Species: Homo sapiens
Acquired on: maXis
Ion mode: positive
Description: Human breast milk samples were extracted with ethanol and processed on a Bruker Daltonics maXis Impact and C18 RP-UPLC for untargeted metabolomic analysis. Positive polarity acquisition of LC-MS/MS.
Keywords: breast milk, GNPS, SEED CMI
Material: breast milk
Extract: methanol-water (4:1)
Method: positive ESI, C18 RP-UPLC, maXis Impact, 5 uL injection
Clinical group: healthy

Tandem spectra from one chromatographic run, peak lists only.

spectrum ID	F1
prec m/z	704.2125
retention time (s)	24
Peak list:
[145.0492, 0.05]
[163.0599, 0.14]
[272.0663, 0.03]
[281.0705, 0.02]
[325.1133, 0.06]
[353.0910, 0.05]
[362.0970, 0.30]
[363.0995, 0.03]
[365.1052, 1.00]
[366.1098, 0.07]

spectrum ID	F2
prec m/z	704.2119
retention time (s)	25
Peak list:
[145.0490, 0.05]
[163.0599, 0.16]
[272.0660, 0.03]
[281.0697, 0.02]
[325.1123, 0.05]
[353.0919, 0.06]
[362.0968, 0.35]
[363.0984, 0.03]
[365.1050, 1.00]
[366.1089, 0.07]

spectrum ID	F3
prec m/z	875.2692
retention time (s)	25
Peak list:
[353.0919, 0.04]
[362.0964, 1.00]
[363.0988, 0.08]
[364.0920, 0.02]
[533.1534, 0.12]
[533.6547, 0.04]
[534.1638, 0.02]

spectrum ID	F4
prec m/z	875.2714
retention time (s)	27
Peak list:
[353.0895, 0.03]
[362.0969, 1.00]
[363.0993, 0.09]
[533.1572, 0.12]
[533.6600, 0.05]

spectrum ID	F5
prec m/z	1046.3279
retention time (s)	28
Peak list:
[163.0622, 0.05]
[325.1130, 0.07]
[343.1234, 0.04]
[362.0973, 1.00]
[363.1003, 0.05]
[365.1046, 0.15]
[533.1551, 0.46]
[533.6556, 0.15]
[534.1586, 0.06]

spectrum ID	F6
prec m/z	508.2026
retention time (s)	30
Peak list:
[103.0515, 0.03]
[120.0804, 1.00]
[121.0845, 0.10]
[131.0480, 0.07]
[145.0486, 0.02]
[149.0605, 0.04]
[166.0854, 0.62]
[167.0877, 0.04]
[191.0384, 0.03]
[365.1064, 0.19]

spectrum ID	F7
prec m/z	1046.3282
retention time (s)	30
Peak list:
[163.0594, 0.05]
[325.1149, 0.05]
[353.0901, 0.03]
[362.0969, 1.00]
[363.0994, 0.08]
[364.0958, 0.02]
[365.1068, 0.10]
[533.1534, 0.39]
[533.6561, 0.17]
[534.1542, 0.06]
[704.2041, 0.02]

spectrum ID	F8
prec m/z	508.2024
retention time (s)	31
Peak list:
[103.0580, 0.05]
[120.0804, 1.00]
[121.0823, 0.07]
[127.0468, 0.03]
[131.0463, 0.05]
[138.0555, 0.02]
[149.0621, 0.04]
[163.0669, 0.03]
[166.0857, 0.57]
[167.0889, 0.12]
[191.0399, 0.03]
[365.1047, 0.18]

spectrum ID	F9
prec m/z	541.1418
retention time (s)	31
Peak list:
[85.0268, 0.12]
[186.9689, 0.14]
[216.9793, 0.12]
[258.9881, 0.14]
[271.0465, 0.16]
[277.0005, 1.00]
[280.0554, 0.28]
[289.0023, 0.16]
[290.0062, 0.15]
[295.0084, 0.36]
[337.0257, 0.28]
[379.0316, 0.24]
[380.0317, 0.13]
[397.0392, 0.62]

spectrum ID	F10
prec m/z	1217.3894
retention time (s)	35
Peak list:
[325.1111, 0.07]
[343.1216, 0.09]
[360.1541, 0.07]
[362.0972, 1.00]
[363.0953, 0.15]
[365.1043, 0.15]
[533.1553, 0.75]
[533.6583, 0.29]
[534.1575, 0.06]
[534.6666, 0.04]
[704.2163, 0.08]
[704.7181, 0.05]
[705.2150, 0.04]
[876.2901, 0.05]

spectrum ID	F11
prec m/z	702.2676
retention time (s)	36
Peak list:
[127.0387, 0.04]
[145.0494, 0.14]
[163.0593, 0.35]
[263.0596, 0.04]
[272.0638, 0.11]
[281.0717, 0.04]
[325.1129, 0.16]
[326.1144, 0.03]
[343.1210, 0.05]
[344.0872, 0.05]
[353.0916, 0.16]
[362.0966, 1.00]
[363.0967, 0.08]
[365.1054, 0.15]

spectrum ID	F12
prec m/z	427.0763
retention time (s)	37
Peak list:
[143.0061, 0.15]
[159.0714, 0.08]
[179.0220, 0.10]
[189.0091, 0.11]
[189.0384, 0.08]
[191.0370, 0.13]
[194.9951, 0.12]
[201.0070, 0.26]
[219.0166, 0.22]
[237.0320, 0.18]
[261.0280, 0.79]
[272.0619, 0.10]
[279.0396, 1.00]
[321.0497, 0.22]

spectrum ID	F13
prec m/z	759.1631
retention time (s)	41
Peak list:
[261.0328, 0.18]
[279.0353, 0.34]
[321.0483, 0.25]
[365.1045, 0.12]
[393.0694, 0.15]
[417.0441, 0.24]
[419.0435, 0.10]
[435.0545, 0.37]
[437.0518, 0.17]
[440.9355, 0.09]
[483.1073, 1.00]
[484.1120, 0.14]
[603.1467, 0.28]
[604.1633, 0.14]

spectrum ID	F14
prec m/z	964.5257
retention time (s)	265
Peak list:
[198.1291, 0.25]
[226.1188, 1.00]
[227.1262, 0.24]
[245.1279, 0.25]
[339.2039, 0.48]
[341.1445, 0.24]
[392.1933, 0.23]
[454.2598, 0.44]
[507.2234, 0.76]
[732.3303, 0.23]
[906.4969, 0.47]
[906.9879, 0.25]
[907.4951, 0.34]
[964.5198, 0.39]

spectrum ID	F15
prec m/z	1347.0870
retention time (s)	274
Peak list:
[143.1176, 0.40]
[268.1643, 0.37]
[325.1862, 0.79]
[396.2226, 1.00]
[509.3052, 0.58]
[566.3259, 0.37]
[622.3953, 0.45]
[679.4136, 0.33]
[785.4528, 0.28]
[792.4979, 0.40]
[862.4752, 0.26]
[1290.0591, 0.29]
[1290.4069, 0.26]
[1347.0970, 0.44]

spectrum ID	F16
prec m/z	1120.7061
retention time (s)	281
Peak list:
[183.1502, 0.29]
[211.1452, 0.39]
[226.1178, 1.00]
[233.1260, 0.23]
[268.1613, 0.34]
[318.1461, 0.27]
[340.1656, 0.32]
[367.2330, 0.36]
[410.2389, 0.44]
[453.2421, 0.31]
[480.3140, 0.32]
[566.3232, 0.23]
[578.3033, 0.27]
[1038.0439, 0.33]

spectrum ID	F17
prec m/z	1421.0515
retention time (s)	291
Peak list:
[183.1513, 0.15]
[211.1436, 0.12]
[211.1800, 0.53]
[212.1853, 0.12]
[239.1747, 1.00]
[240.1794, 0.20]
[336.2281, 0.34]
[354.1775, 0.18]
[449.3075, 0.41]
[453.2458, 0.16]
[552.3115, 0.19]
[862.4721, 0.10]
[1361.2560, 0.19]
[1361.5115, 0.10]

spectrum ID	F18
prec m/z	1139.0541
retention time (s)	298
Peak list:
[183.1475, 0.34]
[198.1220, 0.27]
[211.1408, 0.25]
[226.1175, 1.00]
[309.1505, 0.16]
[323.1731, 0.23]
[327.1713, 0.17]
[341.1795, 0.52]
[342.1833, 0.31]
[436.2562, 0.40]
[511.2873, 0.22]
[946.5374, 0.17]
[1059.6290, 0.17]
[1060.6252, 0.16]

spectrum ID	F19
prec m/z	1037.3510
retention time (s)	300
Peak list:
[183.1490, 0.54]
[198.1224, 0.18]
[211.1439, 0.48]
[226.1185, 1.00]
[323.1712, 0.28]
[354.1758, 0.32]
[436.2530, 0.26]
[453.2446, 0.18]
[507.2234, 0.21]
[511.2820, 0.17]
[598.3050, 0.23]
[624.3683, 0.31]
[640.3732, 0.18]
[862.4722, 0.18]

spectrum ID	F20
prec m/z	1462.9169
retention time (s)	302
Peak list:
[183.1467, 0.19]
[211.1427, 0.29]
[226.1182, 1.00]
[323.1718, 0.35]
[327.1666, 0.17]
[436.2564, 0.60]
[437.2575, 0.18]
[440.2548, 0.22]
[511.2854, 0.32]
[598.3034, 0.31]
[624.3672, 0.39]
[625.3752, 0.19]
[697.3695, 0.20]
[1059.6168, 0.21]

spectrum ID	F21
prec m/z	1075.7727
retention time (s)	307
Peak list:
[110.0713, 0.17]
[183.1491, 0.42]
[211.1445, 0.39]
[226.1181, 1.00]
[226.1523, 0.20]
[323.1727, 0.24]
[327.1646, 0.24]
[354.1776, 0.32]
[436.2549, 0.32]
[470.2418, 0.16]
[507.2228, 0.19]
[624.3762, 0.17]
[640.3698, 0.20]
[640.8833, 0.15]

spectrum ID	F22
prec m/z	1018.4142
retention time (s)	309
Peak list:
[183.1486, 0.27]
[197.1234, 0.15]
[198.1236, 0.26]
[211.1456, 0.53]
[226.1187, 1.00]
[324.2291, 0.18]
[354.1732, 0.26]
[408.2566, 0.21]
[426.2382, 0.17]
[436.2524, 0.29]
[440.2599, 0.15]
[507.2382, 0.22]
[598.3042, 0.21]
[624.3658, 0.17]

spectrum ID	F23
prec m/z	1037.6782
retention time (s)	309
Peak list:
[136.0769, 0.25]
[169.1395, 0.18]
[183.1505, 0.45]
[198.1257, 0.16]
[211.1436, 0.29]
[226.1190, 1.00]
[245.1295, 0.18]
[268.1671, 0.22]
[295.1790, 0.17]
[323.1700, 0.21]
[410.2433, 0.18]
[436.2547, 0.20]
[578.2994, 0.19]
[624.3637, 0.27]

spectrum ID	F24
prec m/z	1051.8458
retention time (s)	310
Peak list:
[169.1335, 0.40]
[183.1494, 0.55]
[198.1237, 0.19]
[203.1216, 0.36]
[211.1442, 0.29]
[226.1188, 1.00]
[280.1627, 0.16]
[327.1721, 0.22]
[436.2579, 0.25]
[453.2457, 0.17]
[511.2889, 0.22]
[598.3048, 0.21]
[624.3746, 0.25]
[697.3653, 0.17]

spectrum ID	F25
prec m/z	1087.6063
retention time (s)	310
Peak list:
[183.1498, 0.49]
[211.1444, 0.43]
[226.1177, 1.00]
[268.1276, 0.55]
[286.1399, 0.38]
[323.1699, 0.21]
[327.1656, 0.24]
[354.1777, 0.34]
[371.2252, 0.20]
[381.2127, 0.22]
[399.2260, 0.39]
[436.2568, 0.35]
[598.3020, 0.25]
[624.3708, 0.33]

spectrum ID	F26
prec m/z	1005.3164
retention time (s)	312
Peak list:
[115.0861, 0.40]
[183.1494, 0.63]
[211.1431, 0.69]
[226.1209, 1.00]
[268.1282, 0.61]
[286.1370, 0.41]
[294.1791, 0.27]
[323.1723, 0.56]
[325.1822, 0.25]
[327.1711, 0.29]
[354.1755, 0.28]
[399.2231, 0.31]
[436.2530, 0.35]
[453.2400, 0.30]

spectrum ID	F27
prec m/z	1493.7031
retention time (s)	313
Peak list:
[226.1179, 0.76]
[268.1308, 0.71]
[286.1394, 0.67]
[323.1723, 0.37]
[327.1643, 0.56]
[353.2175, 0.35]
[371.2313, 0.43]
[381.2150, 0.73]
[399.2236, 0.59]
[408.2703, 0.32]
[436.2554, 1.00]
[511.2852, 0.49]
[624.3759, 0.51]
[1059.6171, 0.31]

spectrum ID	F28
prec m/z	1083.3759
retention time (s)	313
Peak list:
[183.1491, 0.44]
[198.1239, 0.31]
[211.1428, 0.68]
[226.1191, 1.00]
[268.1294, 0.50]
[286.1393, 0.46]
[323.1707, 0.36]
[381.2121, 0.37]
[399.2245, 0.34]
[436.2574, 0.42]
[470.2420, 0.29]
[511.2870, 0.28]
[598.3005, 0.27]
[624.3711, 0.41]

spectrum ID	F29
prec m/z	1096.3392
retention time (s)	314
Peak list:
[157.0953, 0.21]
[183.1491, 0.47]
[187.1454, 0.22]
[211.1432, 0.58]
[226.1179, 1.00]
[268.1285, 0.44]
[286.1396, 0.42]
[323.1685, 0.35]
[340.1704, 0.21]
[381.2104, 0.43]
[436.2554, 0.39]
[566.3209, 0.22]
[624.3818, 0.22]
[890.0225, 0.23]

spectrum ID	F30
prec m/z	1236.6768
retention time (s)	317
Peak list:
[183.1481, 0.15]
[211.1459, 0.11]
[226.1170, 1.00]
[227.1190, 0.13]
[309.1552, 0.14]
[341.1794, 0.47]
[356.2010, 0.12]
[371.2227, 0.12]
[381.2145, 0.13]
[466.2385, 0.11]
[511.2889, 0.25]
[624.3635, 0.21]
[946.5349, 0.15]
[1060.6398, 0.11]

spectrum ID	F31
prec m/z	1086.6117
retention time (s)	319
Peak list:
[181.0951, 0.32]
[183.1454, 0.51]
[211.1431, 0.47]
[226.1183, 1.00]
[226.1522, 0.32]
[268.1281, 0.76]
[323.1693, 0.42]
[354.1832, 0.29]
[381.2136, 0.42]
[399.2160, 0.37]
[436.2605, 0.29]
[511.2877, 0.30]
[598.2966, 0.33]
[624.3702, 0.28]

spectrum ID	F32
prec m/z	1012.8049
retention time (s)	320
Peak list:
[101.0737, 0.24]
[110.0715, 0.25]
[181.0959, 0.18]
[183.1488, 0.75]
[198.1223, 0.20]
[211.1453, 0.58]
[226.1184, 1.00]
[226.1582, 0.19]
[268.1599, 0.20]
[323.1693, 0.23]
[339.2006, 0.17]
[354.1778, 0.20]
[436.2546, 0.21]
[533.3075, 0.19]

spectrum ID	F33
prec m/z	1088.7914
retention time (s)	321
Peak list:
[136.0772, 0.16]
[183.1494, 0.28]
[211.1438, 0.37]
[226.1185, 1.00]
[268.1284, 0.16]
[286.1453, 0.18]
[323.1689, 0.24]
[381.2104, 0.26]
[422.2369, 0.15]
[436.2552, 0.32]
[448.2266, 0.19]
[453.2476, 0.19]
[507.2222, 0.20]
[691.3915, 0.23]

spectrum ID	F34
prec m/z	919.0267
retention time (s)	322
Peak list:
[110.0716, 0.24]
[183.1503, 0.46]
[211.1421, 0.33]
[212.1452, 0.31]
[226.1201, 1.00]
[308.2009, 0.17]
[323.1701, 0.34]
[354.1794, 0.35]
[408.2615, 0.17]
[436.2513, 0.20]
[453.2416, 0.23]
[487.2699, 0.19]
[624.3679, 0.30]
[640.3817, 0.25]

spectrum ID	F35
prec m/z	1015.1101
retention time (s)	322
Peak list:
[169.1333, 0.29]
[183.1467, 0.36]
[198.1207, 0.20]
[211.1448, 0.20]
[226.1186, 1.00]
[226.1519, 0.15]
[245.1319, 0.17]
[268.1756, 0.19]
[323.1703, 0.26]
[340.1924, 0.16]
[410.2373, 0.18]
[436.2560, 0.20]
[624.3651, 0.15]
[663.4315, 0.16]

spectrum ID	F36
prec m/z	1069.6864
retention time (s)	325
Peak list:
[183.1476, 0.49]
[197.1303, 0.25]
[211.1428, 0.36]
[217.1326, 0.22]
[226.1190, 1.00]
[226.1582, 0.23]
[227.1182, 0.25]
[323.1737, 0.36]
[327.1703, 0.28]
[410.2385, 0.27]
[436.2618, 0.29]
[453.2414, 0.30]
[640.3803, 0.33]
[905.4794, 0.25]

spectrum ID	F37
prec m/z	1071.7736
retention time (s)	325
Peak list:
[183.1503, 0.27]
[197.1264, 0.17]
[211.1421, 0.28]
[226.1168, 1.00]
[245.1241, 0.14]
[257.1217, 0.17]
[309.1528, 0.19]
[339.2055, 0.15]
[354.1761, 0.18]
[410.2385, 0.14]
[436.2556, 0.24]
[598.3012, 0.17]
[624.3694, 0.19]
[625.3799, 0.23]

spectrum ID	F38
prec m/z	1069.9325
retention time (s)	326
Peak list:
[136.0746, 0.15]
[183.1491, 0.26]
[205.1179, 0.18]
[211.1448, 0.18]
[226.1181, 1.00]
[226.1544, 0.15]
[323.1753, 0.17]
[426.2360, 0.25]
[436.2466, 0.19]
[440.2433, 0.16]
[452.2819, 0.17]
[453.2475, 0.16]
[533.3190, 0.19]
[624.3630, 0.19]

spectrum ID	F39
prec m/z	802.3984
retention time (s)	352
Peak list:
[119.0842, 0.06]
[137.1293, 0.07]
[183.1552, 0.08]
[220.0404, 0.29]
[250.0457, 0.21]
[254.8979, 0.06]
[262.9824, 0.07]
[268.0978, 0.07]
[337.2711, 1.00]
[338.2743, 0.19]
[362.9763, 0.06]
[556.3072, 0.11]
[565.0725, 0.07]
[695.0637, 0.06]

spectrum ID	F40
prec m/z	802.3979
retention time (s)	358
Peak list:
[122.0591, 0.10]
[140.0688, 0.09]
[152.0706, 0.21]
[188.0960, 0.11]
[220.0374, 0.12]
[337.2735, 1.00]
[338.2778, 0.16]
[368.1526, 0.09]
[538.2907, 0.13]
[556.3049, 0.51]
[557.3036, 0.25]
[568.3192, 0.07]
[586.3145, 0.17]
[604.3251, 0.10]

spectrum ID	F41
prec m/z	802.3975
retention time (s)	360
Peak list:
[122.0572, 0.11]
[140.0676, 0.11]
[152.0833, 0.12]
[153.0696, 0.11]
[188.0892, 0.10]
[220.0373, 0.15]
[337.2730, 1.00]
[338.2719, 0.38]
[478.2886, 0.17]
[538.2932, 0.35]
[539.2947, 0.13]
[556.2999, 0.84]
[557.3098, 0.25]
[586.3150, 0.14]

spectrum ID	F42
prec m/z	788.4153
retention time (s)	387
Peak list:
[143.0660, 0.08]
[149.0362, 0.07]
[184.0720, 1.00]
[220.0344, 0.12]
[276.0552, 0.07]
[464.3087, 0.10]
[540.0214, 0.08]
[542.3218, 0.33]
[572.3333, 0.13]
[601.5186, 0.09]
[603.5349, 0.56]
[604.5374, 0.22]
[605.5538, 0.17]
[620.0146, 0.07]

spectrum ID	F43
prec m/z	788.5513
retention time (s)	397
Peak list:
[169.0146, 0.04]
[184.0726, 1.00]
[185.0753, 0.08]
[197.0390, 0.04]
[285.0016, 0.04]
[334.0823, 0.05]
[337.2724, 0.05]
[341.3044, 0.05]
[537.2009, 0.04]
[590.6874, 0.05]
[603.5368, 0.32]
[604.5378, 0.11]
[605.5506, 0.15]
[606.5646, 0.05]

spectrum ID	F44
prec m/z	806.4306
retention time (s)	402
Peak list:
[140.0689, 0.09]
[170.0837, 0.20]
[188.0929, 0.13]
[220.0331, 0.11]
[341.3033, 1.00]
[342.3105, 0.11]
[343.0257, 0.08]
[542.3337, 0.16]
[560.3330, 0.60]
[561.3380, 0.32]
[573.3386, 0.11]
[590.3436, 0.18]
[591.3481, 0.08]
[750.5709, 0.10]

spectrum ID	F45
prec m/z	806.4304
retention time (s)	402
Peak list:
[134.0599, 0.08]
[140.0698, 0.25]
[152.0667, 0.08]
[184.0738, 0.20]
[220.0415, 0.20]
[265.1176, 0.08]
[339.2933, 0.13]
[341.3044, 1.00]
[342.3099, 0.24]
[542.3290, 0.19]
[560.3359, 0.68]
[561.3353, 0.21]
[590.3553, 0.10]
[626.5927, 0.10]

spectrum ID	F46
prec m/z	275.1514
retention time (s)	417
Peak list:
[140.9881, 0.03]
[150.9340, 0.03]
[167.0228, 0.03]
[179.0211, 0.03]
[204.1483, 0.03]
[217.0722, 0.04]
[219.1764, 0.03]
[239.1306, 0.20]
[240.1378, 0.05]
[243.9113, 0.03]
[256.2620, 0.03]
[257.1397, 0.27]
[258.1466, 0.10]
[275.1516, 1.00]

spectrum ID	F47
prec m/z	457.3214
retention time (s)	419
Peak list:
[95.0861, 0.08]
[179.0175, 0.07]
[197.0146, 0.10]
[239.1309, 0.17]
[240.1387, 0.09]
[242.0468, 0.10]
[257.1462, 0.27]
[275.1530, 1.00]
[276.1546, 0.21]
[293.1613, 0.37]
[294.1493, 0.07]
[307.0906, 0.07]
[337.2073, 0.08]
[437.2007, 0.07]

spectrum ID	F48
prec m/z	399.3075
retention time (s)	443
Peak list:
[132.0075, 0.08]
[153.1021, 0.08]
[198.9357, 0.07]
[227.0340, 0.07]
[240.9098, 0.10]
[247.9405, 0.07]
[248.9297, 0.08]
[285.9931, 0.09]
[308.9723, 0.08]
[311.3696, 0.07]
[319.9834, 0.10]
[339.2141, 0.08]
[397.3038, 0.08]
[399.3080, 1.00]

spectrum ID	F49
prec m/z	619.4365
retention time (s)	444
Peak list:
[247.9306, 0.07]
[269.9362, 0.08]
[274.9386, 0.11]
[351.9605, 0.14]
[393.9768, 0.14]
[413.9656, 0.10]
[415.9722, 0.07]
[455.9820, 0.06]
[457.9845, 0.07]
[475.9932, 0.26]
[477.9906, 0.40]
[540.0046, 1.00]
[558.0193, 0.34]
[619.4401, 0.49]

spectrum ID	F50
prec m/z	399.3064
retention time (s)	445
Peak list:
[119.9553, 0.09]
[134.9872, 0.06]
[158.0234, 0.08]
[169.0061, 0.07]
[176.0065, 0.07]
[214.9503, 0.06]
[264.2735, 0.08]
[273.0895, 0.06]
[278.2964, 0.07]
[301.1818, 0.06]
[311.1911, 0.10]
[328.8250, 0.07]
[339.0964, 0.07]
[399.3112, 1.00]

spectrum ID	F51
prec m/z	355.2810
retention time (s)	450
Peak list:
[147.0778, 0.05]
[150.9455, 0.05]
[153.0282, 0.06]
[186.9876, 0.05]
[219.0230, 0.05]
[220.9376, 0.06]
[232.9628, 0.06]
[244.8302, 0.06]
[259.0092, 0.06]
[272.9963, 0.06]
[282.2824, 0.05]
[295.7866, 0.07]
[331.8765, 0.05]
[355.2836, 1.00]

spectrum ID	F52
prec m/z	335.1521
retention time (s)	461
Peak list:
[140.9862, 0.24]
[142.9963, 0.19]
[149.0614, 0.11]
[165.0022, 0.10]
[167.0002, 0.13]
[170.9934, 0.18]
[177.0211, 0.17]
[205.0177, 0.12]
[229.0766, 0.10]
[231.0586, 0.11]
[278.0687, 0.12]
[317.1795, 1.00]
[318.1802, 0.45]
[333.1567, 0.13]

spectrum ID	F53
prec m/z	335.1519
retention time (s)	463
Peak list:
[131.0011, 0.36]
[144.9973, 0.20]
[149.0104, 0.16]
[153.0185, 0.17]
[168.9947, 0.18]
[177.0244, 0.18]
[183.0323, 0.20]
[185.0097, 0.17]
[189.0065, 0.28]
[189.0424, 0.21]
[191.0101, 0.16]
[201.0098, 0.19]
[317.1764, 1.00]
[333.1538, 0.23]

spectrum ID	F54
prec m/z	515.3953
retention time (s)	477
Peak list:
[112.0259, 0.39]
[149.0143, 0.27]
[167.0252, 0.34]
[223.0478, 0.77]
[231.1434, 0.51]
[240.1530, 0.21]
[295.1913, 0.24]
[313.2060, 0.30]
[331.2142, 1.00]
[349.2275, 0.22]
[350.2613, 0.39]
[350.7604, 0.22]
[387.2423, 0.53]
[405.2520, 0.63]

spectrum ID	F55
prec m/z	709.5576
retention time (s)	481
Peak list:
[124.9989, 0.02]
[184.0754, 0.08]
[353.2664, 1.00]
[354.2668, 0.09]
[363.2635, 0.04]
[379.2810, 0.70]
[380.2859, 0.15]

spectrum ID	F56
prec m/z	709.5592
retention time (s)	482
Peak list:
[140.0635, 0.05]
[184.0740, 0.26]
[185.0793, 0.05]
[210.9796, 0.03]
[213.1075, 0.04]
[231.1428, 0.04]
[269.1050, 0.03]
[353.2677, 1.00]
[354.2700, 0.19]
[355.2782, 0.06]
[377.3070, 0.06]
[379.2809, 0.74]
[380.2914, 0.16]
[398.0191, 0.03]

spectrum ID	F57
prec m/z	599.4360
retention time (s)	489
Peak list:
[98.9180, 0.03]
[135.1135, 0.02]
[184.0723, 0.05]
[261.9655, 0.03]
[293.1061, 0.03]
[319.1931, 0.25]
[325.2029, 0.03]
[335.1914, 0.03]
[337.2033, 1.00]
[337.3356, 0.02]
[338.2076, 0.19]
[339.2138, 0.06]
[355.2150, 0.17]
[441.2043, 0.02]

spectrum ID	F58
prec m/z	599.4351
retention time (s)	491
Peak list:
[165.0018, 0.03]
[184.0783, 0.03]
[244.1528, 0.03]
[319.1982, 0.15]
[320.2016, 0.08]
[321.1964, 0.03]
[337.1660, 0.04]
[337.2067, 1.00]
[338.2165, 0.11]
[339.2084, 0.05]
[339.2365, 0.05]
[355.2159, 0.22]
[360.2351, 0.04]
[419.2906, 0.03]

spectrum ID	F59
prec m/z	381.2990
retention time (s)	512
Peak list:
[131.0022, 0.32]
[153.0216, 0.42]
[156.9779, 0.29]
[157.0156, 0.35]
[167.0356, 0.27]
[170.9942, 0.50]
[174.9906, 0.75]
[176.9861, 0.32]
[185.0118, 1.00]
[189.0063, 0.76]
[191.0019, 0.26]
[195.0669, 0.28]
[199.0273, 0.58]
[203.0210, 0.61]

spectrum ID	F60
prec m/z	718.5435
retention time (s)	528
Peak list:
[97.1061, 0.08]
[99.1200, 0.07]
[131.1099, 0.05]
[133.0850, 0.07]
[184.0730, 0.55]
[285.2219, 0.06]
[308.2995, 0.06]
[313.2706, 0.09]
[339.2865, 0.08]
[500.2800, 0.08]
[577.5206, 1.00]
[578.5249, 0.44]
[579.5257, 0.18]
[672.9141, 0.06]

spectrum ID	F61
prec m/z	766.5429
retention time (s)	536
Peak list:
[164.0106, 0.21]
[184.0747, 1.00]
[184.1073, 0.08]
[185.0758, 0.15]
[186.0740, 0.05]
[285.2824, 0.07]
[341.3042, 0.08]
[603.5500, 0.05]
[625.5238, 0.10]
[627.5358, 0.30]
[628.5479, 0.13]
[723.4933, 0.11]
[763.6151, 0.07]
[764.5223, 0.05]

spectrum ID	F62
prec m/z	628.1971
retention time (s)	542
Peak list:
[223.0649, 0.60]
[225.0455, 0.21]
[267.0002, 0.13]
[281.0488, 0.13]
[285.0111, 0.31]
[299.0643, 0.42]
[300.0601, 0.16]
[303.0174, 0.12]
[355.0738, 1.00]
[356.0685, 0.35]
[357.0676, 0.30]
[359.0256, 0.21]
[371.0997, 0.18]
[429.0847, 0.12]

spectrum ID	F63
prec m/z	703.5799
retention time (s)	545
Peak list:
[173.1347, 0.03]
[184.0736, 1.00]
[221.1214, 0.04]
[264.2449, 0.04]
[266.2999, 0.04]
[340.0325, 0.03]
[384.3294, 0.25]
[385.3241, 0.05]
[401.3573, 0.09]
[444.9692, 0.04]
[618.4971, 0.04]
[699.9819, 0.11]
[700.4774, 0.06]
[701.9708, 0.03]

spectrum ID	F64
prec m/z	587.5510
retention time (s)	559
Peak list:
[184.0759, 0.07]
[228.9352, 0.05]
[244.0523, 0.04]
[298.1364, 0.04]
[332.2939, 0.04]
[558.0073, 0.04]
[587.5539, 1.00]

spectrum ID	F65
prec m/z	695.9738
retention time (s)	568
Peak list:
[91.0537, 0.21]
[233.1756, 0.16]
[250.2557, 0.37]
[262.2538, 1.00]
[280.2833, 0.16]
[291.2181, 0.16]
[341.1937, 0.25]
[417.2466, 0.47]
[475.2884, 0.19]
[488.3235, 0.17]
[518.5043, 0.28]
[649.4134, 0.16]
[654.9402, 0.18]
[676.9635, 0.16]

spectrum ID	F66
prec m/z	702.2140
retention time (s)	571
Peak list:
[167.0552, 0.15]
[184.0742, 0.76]
[223.0658, 0.36]
[285.0103, 0.36]
[299.0638, 0.63]
[339.2922, 0.18]
[341.0170, 0.15]
[355.0726, 1.00]
[356.0715, 0.25]
[357.0700, 0.29]
[359.0305, 0.38]
[371.1003, 0.21]
[429.0937, 0.33]
[699.4490, 0.16]

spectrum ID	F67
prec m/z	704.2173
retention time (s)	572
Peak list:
[184.0737, 0.84]
[223.0630, 0.66]
[225.0420, 0.37]
[285.0119, 0.38]
[299.0620, 1.00]
[339.2907, 0.19]
[341.0218, 0.23]
[355.0732, 0.94]
[356.0707, 0.46]
[357.0738, 0.28]
[359.0309, 0.75]
[371.1060, 0.30]
[429.0852, 0.32]
[430.0879, 0.20]

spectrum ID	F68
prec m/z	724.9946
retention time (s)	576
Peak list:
[87.0430, 0.79]
[87.0608, 0.46]
[173.1228, 0.52]
[203.1303, 0.78]
[215.1687, 0.52]
[359.2149, 0.97]
[399.2622, 0.48]
[417.2471, 0.97]
[649.4163, 0.56]
[681.4911, 0.48]
[704.4780, 0.63]
[704.9588, 0.65]
[707.4568, 1.00]
[725.0029, 0.48]

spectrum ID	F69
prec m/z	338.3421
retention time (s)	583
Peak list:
[102.0956, 0.80]
[135.1111, 0.69]
[158.1533, 0.55]
[160.0898, 0.61]
[182.0935, 0.68]
[228.2355, 0.70]
[229.1123, 0.62]
[236.8795, 0.57]
[338.3387, 1.00]

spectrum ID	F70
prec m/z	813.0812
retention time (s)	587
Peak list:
[117.0903, 0.16]
[184.0721, 1.00]
[233.1760, 0.09]
[331.2105, 0.12]
[389.2506, 0.13]
[447.2882, 0.28]
[505.3323, 0.19]
[563.3777, 0.07]
[621.4130, 0.16]
[679.4724, 0.12]
[735.5250, 0.10]
[737.4995, 0.14]
[737.5437, 0.09]
[795.5513, 0.09]

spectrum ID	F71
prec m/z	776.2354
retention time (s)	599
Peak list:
[149.0466, 0.18]
[223.0634, 0.28]
[285.0067, 0.25]
[297.0879, 0.17]
[299.0662, 0.51]
[303.0265, 0.25]
[355.0714, 1.00]
[356.0724, 0.46]
[357.0668, 0.24]
[359.0319, 0.28]
[360.0292, 0.17]
[371.1022, 0.28]
[373.0898, 0.27]
[429.0914, 0.35]

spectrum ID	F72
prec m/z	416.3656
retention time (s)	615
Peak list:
[123.0792, 0.09]
[135.0917, 0.04]
[150.0688, 0.34]
[151.0752, 1.00]
[152.0797, 0.10]
[163.0766, 0.08]
[164.0827, 0.06]
[177.0955, 0.05]
[177.1828, 0.04]
[178.0996, 0.03]
[187.1083, 0.03]
[191.1078, 0.26]
[192.1124, 0.09]
[416.3655, 0.28]

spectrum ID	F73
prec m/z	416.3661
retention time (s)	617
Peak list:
[95.0859, 0.03]
[122.0721, 0.07]
[123.0805, 0.04]
[150.0682, 0.23]
[151.0750, 1.00]
[152.0801, 0.11]
[163.0762, 0.04]
[163.1145, 0.02]
[164.0842, 0.04]
[177.0910, 0.04]
[191.1075, 0.22]
[192.1093, 0.02]
[205.1241, 0.03]
[416.3670, 0.22]

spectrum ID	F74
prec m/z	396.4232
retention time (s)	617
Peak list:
[123.0976, 0.05]
[144.1371, 0.28]
[145.1412, 0.07]
[157.0628, 0.06]
[161.1291, 0.05]
[172.1746, 0.06]
[173.9929, 0.06]
[228.2338, 0.07]
[238.9943, 0.05]
[286.1788, 0.05]
[287.0287, 0.07]
[394.2128, 0.05]
[394.3458, 0.35]
[396.4208, 1.00]

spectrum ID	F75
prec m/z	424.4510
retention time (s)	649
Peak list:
[102.0930, 0.06]
[130.1255, 0.04]
[172.1715, 0.09]
[195.0435, 0.03]
[200.2016, 0.12]
[242.2804, 0.04]
[256.2623, 0.08]
[257.2712, 0.06]
[312.3271, 0.04]
[424.4543, 1.00]

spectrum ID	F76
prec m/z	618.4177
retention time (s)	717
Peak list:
[148.9610, 0.84]
[167.1140, 0.74]
[210.0803, 0.65]
[254.9377, 0.74]
[538.0108, 0.52]
[558.0226, 1.00]
